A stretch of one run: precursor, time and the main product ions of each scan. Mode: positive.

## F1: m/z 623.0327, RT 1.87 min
strong (>30%): 477.984 540.004 623.031
medium (5-30%): 393.961 413.971 415.965 455.982 475.989 541.008 558.014

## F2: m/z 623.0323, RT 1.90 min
strong (>30%): 477.984 540.003 558.015 623.032
medium (5-30%): 351.949 393.963 413.969 415.966 455.982 475.989

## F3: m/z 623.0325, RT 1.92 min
strong (>30%): 477.985 540.003 623.032
medium (5-30%): 393.964 413.970 415.966 455.981 475.988 541.007 558.013

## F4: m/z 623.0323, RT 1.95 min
strong (>30%): 477.984 540.004 558.015 623.032
medium (5-30%): 331.942 393.962 413.970 415.964 455.982 475.989

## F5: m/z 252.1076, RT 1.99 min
strong (>30%): 177.057 205.055 220.078
medium (5-30%): 109.035 148.052 149.060 176.048 178.066 221.083 223.067

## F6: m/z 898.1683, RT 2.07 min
strong (>30%): 277.128 644.013
medium (5-30%): 275.158 278.134 645.013

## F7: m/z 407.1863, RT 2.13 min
strong (>30%): 230.077 231.059 275.076 285.075 289.067 302.102 331.080
medium (5-30%): 185.053 213.049 230.054

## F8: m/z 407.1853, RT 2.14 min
strong (>30%): 213.046 230.076 231.059 275.076 285.074 302.101
medium (5-30%): 230.053 289.070 331.079 348.109

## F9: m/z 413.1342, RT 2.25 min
strong (>30%): 136.037 162.019
medium (5-30%): 163.021 187.089 201.104 230.115 281.084
weak (<5%): 137.041 282.087 354.151

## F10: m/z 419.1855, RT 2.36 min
strong (>30%): 301.071 314.102 343.083 360.111 419.185
medium (5-30%): 185.049 256.094 302.071 315.106 344.086

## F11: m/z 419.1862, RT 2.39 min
strong (>30%): 269.078 297.075 314.102 315.107 325.071 343.084 360.111 419.185
medium (5-30%): 290.137 342.101

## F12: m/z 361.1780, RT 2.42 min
strong (>30%): 185.050 243.060 256.093 257.098 285.075 302.100 361.177
medium (5-30%): 204.046 213.085 239.065

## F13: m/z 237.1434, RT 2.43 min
strong (>30%): 123.065 237.143
medium (5-30%): 81.015 124.070 130.975
weak (<5%): 120.055 133.890 139.976 176.987 178.069

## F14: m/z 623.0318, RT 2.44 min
strong (>30%): 477.985 540.003 623.031
medium (5-30%): 351.949 393.962 413.970 415.964 455.980 475.989 558.016

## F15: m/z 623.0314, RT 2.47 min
strong (>30%): 540.004 623.031
medium (5-30%): 393.963 413.969 415.964 455.982 475.990 477.985 541.007 558.014

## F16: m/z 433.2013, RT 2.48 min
strong (>30%): 315.085 328.118 357.098 374.126
medium (5-30%): 282.110 311.090 316.088 329.121 358.101 375.128

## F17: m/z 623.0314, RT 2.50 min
strong (>30%): 477.983 540.003 623.032
medium (5-30%): 331.943 393.964 413.970 415.965 455.982 475.990 558.016

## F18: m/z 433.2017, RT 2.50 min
strong (>30%): 315.087 328.117 357.097 374.125
medium (5-30%): 284.121 311.096 316.089 329.116 358.100 375.131

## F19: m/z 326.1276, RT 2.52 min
strong (>30%): 249.039 294.099
medium (5-30%): 250.042 295.103 311.102 326.127
weak (<5%): 221.043 239.054 240.026 279.074

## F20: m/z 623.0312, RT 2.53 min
strong (>30%): 540.004 623.032
medium (5-30%): 331.944 393.963 413.972 415.967 455.983 475.990 477.984 558.015

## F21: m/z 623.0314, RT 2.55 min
strong (>30%): 477.984 540.003 623.031
medium (5-30%): 393.964 413.971 415.968 455.982 475.987 541.002 558.015

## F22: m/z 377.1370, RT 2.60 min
strong (>30%): 243.072
medium (5-30%): 172.065 198.047 200.063 216.059 244.075 377.137
weak (<5%): 173.069 359.126

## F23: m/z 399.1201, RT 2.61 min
strong (>30%): 399.119
medium (5-30%): 243.074 279.072 356.112
weak (<5%): 98.029 110.044 178.063 266.074 377.136 382.098

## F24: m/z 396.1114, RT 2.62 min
strong (>30%): 279.075 393.202 394.207
medium (5-30%): 116.045 120.056 130.025 154.024 180.045 243.073 377.139

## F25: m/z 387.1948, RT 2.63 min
strong (>30%): 282.110
medium (5-30%): 184.054 230.064 269.078 283.114 311.090 328.117 387.194
weak (<5%): 225.085 284.118

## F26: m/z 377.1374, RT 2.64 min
strong (>30%): 243.072 377.137
medium (5-30%): 172.066 198.050 200.063 216.060 244.079 315.090 359.125 375.120

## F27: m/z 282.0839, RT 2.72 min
strong (>30%): 120.054 200.052
medium (5-30%): 103.026 105.041 121.059 157.042 172.054 182.038 190.066 218.063

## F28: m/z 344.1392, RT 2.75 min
strong (>30%): 190.066 285.062
medium (5-30%): 105.004 162.068 191.066 225.038 239.055 286.065 327.098 342.124

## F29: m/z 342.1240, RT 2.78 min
strong (>30%): 190.066
medium (5-30%): 162.070 191.069 298.096 327.100 342.125
weak (<5%): 163.070 178.066 299.098 328.100

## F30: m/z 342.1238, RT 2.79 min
strong (>30%): 190.066
medium (5-30%): 162.068 191.069 298.094 327.099 342.122
weak (<5%): 328.101

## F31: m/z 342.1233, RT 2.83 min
strong (>30%): 190.066
medium (5-30%): 162.069 191.069 298.094 327.098 342.123
weak (<5%): 239.055 328.101

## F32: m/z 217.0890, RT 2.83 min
strong (>30%): 83.018 111.017 155.047
medium (5-30%): 101.031 113.032 127.049 137.037 156.052 173.060 217.088

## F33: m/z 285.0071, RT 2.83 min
strong (>30%): 92.020 108.017 155.988
medium (5-30%): 65.005 110.033 129.991
weak (<5%): 109.020 120.029 131.987 157.984

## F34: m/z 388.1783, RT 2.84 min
strong (>30%): 271.094 283.094 284.123 313.107
medium (5-30%): 185.051 242.078 284.101 285.133 330.134 388.177

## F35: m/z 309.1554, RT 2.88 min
strong (>30%): 309.155
medium (5-30%): 120.055 140.046
weak (<5%): 145.077 178.061 187.128 274.167 292.177 297.122 307.140

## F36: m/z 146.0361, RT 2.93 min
strong (>30%): 91.025 117.031 118.039
medium (5-30%): 90.016 92.028 119.042
weak (<5%): 65.007 105.976 123.989

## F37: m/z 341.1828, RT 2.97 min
strong (>30%): 341.184
medium (5-30%): 70.032 163.047 190.067 203.121 209.063 268.048 282.067 325.122 339.167

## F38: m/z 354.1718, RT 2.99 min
strong (>30%): 132.019 249.086
medium (5-30%): 91.025 133.023 250.092 277.081 295.094
weak (<5%): 104.020 178.065 267.101

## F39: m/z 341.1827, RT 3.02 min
strong (>30%): 339.165 341.183
medium (5-30%): 81.040 130.040 150.070 178.066 190.066 280.104 329.112 339.199

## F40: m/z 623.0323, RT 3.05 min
strong (>30%): 477.985 540.004 623.032
medium (5-30%): 331.944 393.964 413.970 415.966 455.982 475.988 558.014

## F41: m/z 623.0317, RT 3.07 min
strong (>30%): 477.984 540.002 623.030
medium (5-30%): 393.963 413.968 415.966 455.983 475.988 541.006 558.014

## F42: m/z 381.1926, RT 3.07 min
strong (>30%): 130.025 144.020
medium (5-30%): 84.015 147.055 171.094 173.111 189.107 217.105 252.142 318.156

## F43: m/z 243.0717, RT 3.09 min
strong (>30%): 172.065 198.047 216.059 243.071
medium (5-30%): 130.039 145.053 170.050 173.067 199.050 200.061

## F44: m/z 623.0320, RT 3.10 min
strong (>30%): 540.004 623.031
medium (5-30%): 393.962 413.970 415.964 455.984 475.989 477.984 541.006 558.016

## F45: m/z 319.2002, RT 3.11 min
strong (>30%): 300.183
medium (5-30%): 93.041 95.057 97.037 125.031 133.076 145.079 227.043 245.052 301.186

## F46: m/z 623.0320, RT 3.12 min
strong (>30%): 477.985 540.003 623.032
medium (5-30%): 331.943 393.963 413.971 415.965 455.982 475.989 558.014

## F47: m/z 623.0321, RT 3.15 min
strong (>30%): 477.985 540.004 623.032
medium (5-30%): 393.964 413.971 415.966 455.983 475.990 541.006 558.014

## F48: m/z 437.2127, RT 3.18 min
strong (>30%): 248.078 315.100 332.128 333.135 361.109 437.211
medium (5-30%): 130.024 249.086 287.105 316.101

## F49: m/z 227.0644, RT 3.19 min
strong (>30%): 167.038 185.050
medium (5-30%): 140.025 168.042
weak (<5%): 186.053 195.035 227.063

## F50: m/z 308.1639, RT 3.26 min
strong (>30%): 132.019 248.079 249.086
medium (5-30%): 91.025 133.022 250.089 293.138 308.163
weak (<5%): 104.021 178.065

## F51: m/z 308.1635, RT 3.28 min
strong (>30%): 132.019 248.079 249.086
medium (5-30%): 133.023 150.067 178.063 250.090 293.138 308.161
weak (<5%): 104.022

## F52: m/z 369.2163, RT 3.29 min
strong (>30%): 369.218
medium (5-30%): 169.070 209.061 223.078 233.097 239.046 257.053 275.066 307.098 367.205

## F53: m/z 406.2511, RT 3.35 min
strong (>30%): 391.226 406.250
medium (5-30%): 130.975 148.053 149.057 179.070 319.183 337.194 392.229
weak (<5%): 132.075

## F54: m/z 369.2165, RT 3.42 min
strong (>30%): 367.199 369.216
medium (5-30%): 119.059 179.081 211.075 242.015 306.234 309.115 334.226
weak (<5%): 352.238

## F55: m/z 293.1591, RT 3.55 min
strong (>30%): 293.158
medium (5-30%): 153.017 273.130 274.202 291.141
weak (<5%): 81.038 119.060 136.052 153.999 217.106

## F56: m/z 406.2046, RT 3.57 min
strong (>30%): 301.121 302.125
medium (5-30%): 184.055 230.064 347.129 406.204
weak (<5%): 185.060 186.072 231.062 303.131

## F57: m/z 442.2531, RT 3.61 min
strong (>30%): 178.066 179.073 193.090 194.097 442.253
medium (5-30%): 180.077 195.100 427.228
weak (<5%): 123.018 309.074

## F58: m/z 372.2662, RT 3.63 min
strong (>30%): 196.113 214.125
medium (5-30%): 98.031 168.116 215.132 232.136 267.164 370.220
weak (<5%): 144.068 327.103

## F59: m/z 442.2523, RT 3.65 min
strong (>30%): 179.073 442.253
medium (5-30%): 178.065 180.077 193.089 194.098 427.230
weak (<5%): 123.019 164.085 428.231

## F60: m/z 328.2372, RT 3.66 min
strong (>30%): 109.074 124.086 152.085 153.068 170.096 188.108
medium (5-30%): 81.038 95.057 107.057 140.082

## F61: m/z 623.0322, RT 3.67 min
strong (>30%): 477.985 540.004 623.031
medium (5-30%): 393.962 413.970 415.968 455.982 475.989 541.007 558.015

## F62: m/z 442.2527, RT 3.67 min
strong (>30%): 178.066 179.073 194.098 442.253
medium (5-30%): 164.084 180.076 193.089 427.233 428.228 440.241

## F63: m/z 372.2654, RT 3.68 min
strong (>30%): 196.113 214.125
medium (5-30%): 168.117 178.100 202.123 215.126 232.138 315.163 370.218
weak (<5%): 200.078

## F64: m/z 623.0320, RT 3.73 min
strong (>30%): 540.003 623.031
medium (5-30%): 393.963 413.971 415.966 455.984 475.991 477.984 541.006 558.016

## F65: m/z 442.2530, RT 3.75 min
strong (>30%): 179.073 193.090 194.098 442.253
medium (5-30%): 178.065 195.102 427.227
weak (<5%): 180.076

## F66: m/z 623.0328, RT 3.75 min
strong (>30%): 477.984 540.005 623.032
medium (5-30%): 393.962 413.970 415.966 455.980 475.990 541.006 558.016

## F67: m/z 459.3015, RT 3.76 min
strong (>30%): 130.024 147.054
medium (5-30%): 83.030 84.014 102.026 129.041 131.028 157.080 259.190 277.203

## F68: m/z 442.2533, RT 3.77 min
strong (>30%): 178.065 179.073 193.090 194.098 442.253
medium (5-30%): 180.075 195.101 427.230

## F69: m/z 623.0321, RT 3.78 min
strong (>30%): 477.985 540.003 623.032
medium (5-30%): 331.943 393.962 413.969 415.965 455.984 475.988 558.014

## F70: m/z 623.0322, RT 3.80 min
strong (>30%): 477.985 540.005 623.032
medium (5-30%): 331.942 393.962 413.971 415.964 455.983 475.989 558.016

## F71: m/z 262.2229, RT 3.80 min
strong (>30%): 214.199
medium (5-30%): 88.045 118.059 122.054 215.204 244.211 262.223
weak (<5%): 93.041 119.058 171.094

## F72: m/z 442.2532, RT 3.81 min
strong (>30%): 178.066 179.073 442.253
medium (5-30%): 112.057 180.075 193.090 194.097 375.202 427.228 428.233

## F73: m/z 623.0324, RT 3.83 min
strong (>30%): 540.003 623.032
medium (5-30%): 331.944 393.962 413.971 415.966 455.981 475.989 477.985 558.015

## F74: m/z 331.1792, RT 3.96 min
strong (>30%): 203.088
medium (5-30%): 145.041 159.058 161.074 171.059 204.088 215.087 267.161 285.171 331.178

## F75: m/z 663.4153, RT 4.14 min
strong (>30%): 277.201 295.215 335.209 353.221
medium (5-30%): 278.205 296.214 333.161 351.170 354.224 369.191

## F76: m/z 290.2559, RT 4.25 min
strong (>30%): 242.232 290.256
medium (5-30%): 88.045 118.060 243.235
weak (<5%): 74.028

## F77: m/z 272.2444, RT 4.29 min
strong (>30%): 254.232
medium (5-30%): 86.029 100.047 145.077 255.238 256.247 272.245
weak (<5%): 106.059 119.059 155.062

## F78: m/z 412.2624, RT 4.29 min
strong (>30%): 227.042 245.054 263.065
medium (5-30%): 123.056 185.030 209.030 228.046 233.059 234.062 369.189

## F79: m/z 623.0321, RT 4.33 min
strong (>30%): 477.985 540.005 623.031
medium (5-30%): 393.964 413.969 415.964 455.981 475.990 541.006 558.015

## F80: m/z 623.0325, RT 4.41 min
strong (>30%): 477.986 540.005 623.032
medium (5-30%): 393.963 413.970 415.965 455.981 475.990 541.007 558.014

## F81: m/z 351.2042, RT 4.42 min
strong (>30%): 351.204
medium (5-30%): 209.030 211.076 227.042 245.054
weak (<5%): 191.019 210.035 228.045 246.058 263.065

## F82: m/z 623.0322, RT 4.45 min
strong (>30%): 540.004 623.032
medium (5-30%): 393.962 413.969 415.966 455.983 475.990 477.986 541.006 558.015

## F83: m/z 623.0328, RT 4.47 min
strong (>30%): 477.984 540.003 623.031
medium (5-30%): 393.964 413.971 415.966 455.980 475.987 541.004 558.013

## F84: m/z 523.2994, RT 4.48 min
strong (>30%): 505.289 506.289 521.281 523.298
medium (5-30%): 507.293
weak (<5%): 203.159 211.076 251.111 486.218 520.330

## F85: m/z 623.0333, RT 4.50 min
strong (>30%): 477.985 540.005 558.014 623.032
medium (5-30%): 393.963 413.969 415.967 455.982 475.988 541.009

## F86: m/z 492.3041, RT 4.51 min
strong (>30%): 184.053
medium (5-30%): 86.066 104.079 107.057 124.973 185.055 333.160 351.175 474.283
weak (<5%): 373.174

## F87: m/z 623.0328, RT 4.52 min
strong (>30%): 477.985 540.004 623.032
medium (5-30%): 393.964 413.969 415.964 455.983 475.989 541.007 558.015

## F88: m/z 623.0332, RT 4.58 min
strong (>30%): 477.987 540.005 558.015 623.032
medium (5-30%): 331.943 393.963 413.970 415.964 455.981 475.990

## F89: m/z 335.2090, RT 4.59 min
strong (>30%): 335.208
medium (5-30%): 109.073 119.057 133.079 151.089 161.111 167.014 170.973 215.124 317.166

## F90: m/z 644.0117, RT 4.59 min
strong (>30%): 331.177 335.208
medium (5-30%): 286.977 332.182 333.192 337.228 641.269 641.372 644.011
weak (<5%): 336.211

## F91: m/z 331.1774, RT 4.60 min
strong (>30%): 331.177
medium (5-30%): 79.024 95.056 109.074 123.055 131.059 135.091 149.109 219.083 329.085

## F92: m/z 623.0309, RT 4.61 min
strong (>30%): 477.985 540.003 623.031
medium (5-30%): 393.963 413.969 415.964 455.980 475.990 541.005 558.016

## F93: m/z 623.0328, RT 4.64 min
strong (>30%): 540.004 623.032
medium (5-30%): 285.021 393.963 415.964 455.981 475.989 477.984 541.006 558.016

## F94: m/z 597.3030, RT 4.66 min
strong (>30%): 337.263
medium (5-30%): 98.955 154.987 263.222 338.267
weak (<5%): 95.056 109.074 173.000 261.022 335.062

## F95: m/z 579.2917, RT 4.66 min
strong (>30%): 154.987 337.263
medium (5-30%): 81.039 98.956 109.074 137.107 245.212 263.221 317.053 338.266

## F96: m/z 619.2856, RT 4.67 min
strong (>30%): 283.005 337.263 439.216 540.003 619.285
medium (5-30%): 264.994 440.220 457.228 477.983 558.013

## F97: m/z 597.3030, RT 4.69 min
strong (>30%): 337.263
medium (5-30%): 98.956 154.988 172.999 263.222 338.268
weak (<5%): 81.039 95.056 107.057 135.092

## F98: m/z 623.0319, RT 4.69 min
strong (>30%): 540.003 623.033
medium (5-30%): 351.950 393.963 413.972 415.965 455.981 475.989 477.985 558.014

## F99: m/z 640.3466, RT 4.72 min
strong (>30%): 188.071 337.263
medium (5-30%): 152.048 288.993 338.267 473.193 538.290 556.302 557.305 637.269

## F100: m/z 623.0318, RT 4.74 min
strong (>30%): 477.984 540.003 623.031
medium (5-30%): 331.942 393.962 413.968 415.966 455.982 475.988 558.014

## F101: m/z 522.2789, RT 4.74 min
strong (>30%): 337.263
medium (5-30%): 88.009 98.955 106.022 109.074 154.988 173.000 263.219 338.267 350.258

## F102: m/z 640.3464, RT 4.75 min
strong (>30%): 337.263
medium (5-30%): 122.035 140.045 152.049 188.072 338.267 538.293 539.291 556.302 557.304

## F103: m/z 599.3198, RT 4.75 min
strong (>30%): 337.263
medium (5-30%): 95.058 140.045 154.986 263.222 338.268 339.263
weak (<5%): 105.041 253.144 599.319

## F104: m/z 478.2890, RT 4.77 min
strong (>30%): 337.263
medium (5-30%): 81.040 95.057 107.057 109.074 123.091 263.223 306.264 338.266
weak (<5%): 93.042

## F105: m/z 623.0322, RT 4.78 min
strong (>30%): 477.984 540.004 623.033
medium (5-30%): 331.944 393.964 413.969 415.965 455.981 475.991 558.014

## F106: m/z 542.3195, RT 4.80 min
strong (>30%): 146.958 337.263 483.244
medium (5-30%): 86.066 97.072 109.073 338.265 359.245 484.246 542.321

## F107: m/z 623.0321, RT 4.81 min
strong (>30%): 540.004 623.032
medium (5-30%): 393.962 413.969 415.966 455.983 475.989 477.987 541.006 558.015

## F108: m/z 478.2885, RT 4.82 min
strong (>30%): 337.263
medium (5-30%): 81.039 95.056 306.267 338.266
weak (<5%): 109.073 121.075 154.988 263.223 307.271

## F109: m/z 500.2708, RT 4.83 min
strong (>30%): 337.263 457.227
medium (5-30%): 120.940 194.983 338.267 377.257 439.216 458.231 473.192 500.269

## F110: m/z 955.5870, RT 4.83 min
strong (>30%): 337.264 478.289 520.336
medium (5-30%): 104.079 338.269 460.279 461.275 479.296 483.246 542.320

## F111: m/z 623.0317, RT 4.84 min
strong (>30%): 540.003 623.031
medium (5-30%): 331.943 393.962 415.965 455.983 475.989 477.986 541.007 558.015

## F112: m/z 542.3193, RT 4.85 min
strong (>30%): 104.079 483.244
medium (5-30%): 86.066 146.958 337.264 484.247 542.318
weak (<5%): 338.267 485.251 502.323

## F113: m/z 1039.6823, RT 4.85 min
strong (>30%): 520.337
medium (5-30%): 104.079 184.053 502.327 521.340 522.343 1039.683
weak (<5%): 542.319

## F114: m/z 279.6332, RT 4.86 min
strong (>30%): 104.078 112.964 184.053
medium (5-30%): 86.066 124.974 130.977 162.925 180.937 198.948 240.082

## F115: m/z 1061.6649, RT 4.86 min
strong (>30%): 104.079 483.243 542.319
medium (5-30%): 484.247 520.332 543.323 544.325 1061.660
weak (<5%): 105.082 553.246

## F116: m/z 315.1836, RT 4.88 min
strong (>30%): 187.091
medium (5-30%): 145.041 147.057 157.042 171.059 188.095 199.092 213.109 227.125 315.183

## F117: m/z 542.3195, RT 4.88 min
strong (>30%): 104.079 146.958 483.244 484.247
medium (5-30%): 86.066 337.263 338.264 473.194 485.243 542.320

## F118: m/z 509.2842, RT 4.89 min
strong (>30%): 337.263
medium (5-30%): 81.039 95.057 98.955 133.076 154.988 172.999 263.222 338.266 339.271

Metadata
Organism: Russula xerampelina
MS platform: impact HD
This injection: extract: methanol; material: mushroom fruiting body tissue; setting: wild collected, mushroom festival, rural
Study: Mount Pisgah Mushrooms 2019 Samples
Keywords: Mushrooms, Mount Pisgah
